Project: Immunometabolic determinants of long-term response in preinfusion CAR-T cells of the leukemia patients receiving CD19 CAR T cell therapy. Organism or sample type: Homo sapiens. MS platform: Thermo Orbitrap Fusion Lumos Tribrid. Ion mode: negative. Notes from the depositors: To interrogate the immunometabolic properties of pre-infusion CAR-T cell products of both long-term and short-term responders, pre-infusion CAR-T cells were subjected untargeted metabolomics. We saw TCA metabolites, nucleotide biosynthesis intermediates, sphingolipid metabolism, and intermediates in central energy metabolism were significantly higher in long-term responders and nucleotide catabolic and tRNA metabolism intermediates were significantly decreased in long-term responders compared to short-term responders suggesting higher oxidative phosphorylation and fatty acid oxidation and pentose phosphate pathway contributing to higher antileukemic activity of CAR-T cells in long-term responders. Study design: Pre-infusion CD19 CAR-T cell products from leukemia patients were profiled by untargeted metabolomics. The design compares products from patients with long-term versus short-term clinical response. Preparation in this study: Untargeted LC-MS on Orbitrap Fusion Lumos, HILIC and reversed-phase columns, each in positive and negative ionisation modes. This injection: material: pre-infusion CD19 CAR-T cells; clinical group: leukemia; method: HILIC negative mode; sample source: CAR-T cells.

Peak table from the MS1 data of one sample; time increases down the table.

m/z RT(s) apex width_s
228.160 98 1.3e5 16
159.943 98 8.4e4 114
116.924 98 3.6e4 3
160.868 100 3.2e4 62
121.029 100 3.0e5 10
202.473 100 1.1e5 5
285.888 100 6.8e4 56
112.990 101 1.3e5 4
114.020 101 1.5e5 291
275.036 102 3.7e4 81
159.066 103 2.2e5 44
119.947 103 6.2e4 85
158.946 103 6.0e4 17
116.010 103 4.6e4 10
116.972 103 3.1e4 65
115.040 104 3.3e5 3
202.475 104 8.4e4 9
202.112 104 6.2e4 5
93.009 105 2.8e5 6
263.950 105 2.2e5 65
156.999 105 4.5e4 182
116.934 106 3.0e5 10
112.991 106 8.2e4 3
132.868 106 6.7e4 28
202.128 107 3.0e4 3
254.961 107 3.0e4 86
178.292 107 4.0e4 9
88.015 107 3.0e4 8
173.118 108 5.2e4 30
149.994 108 2.9e4 9
260.997 108 2.8e4 51
112.989 109 1.4e5 13
133.992 109 1.3e5 28
158.946 109 6.6e4 4
85.006 109 4.4e4 12
83.027 109 3.0e4 11
93.009 110 3.0e5 22
201.685 110 1.0e5 18
208.984 110 3.9e4 74
243.006 110 3.3e4 10
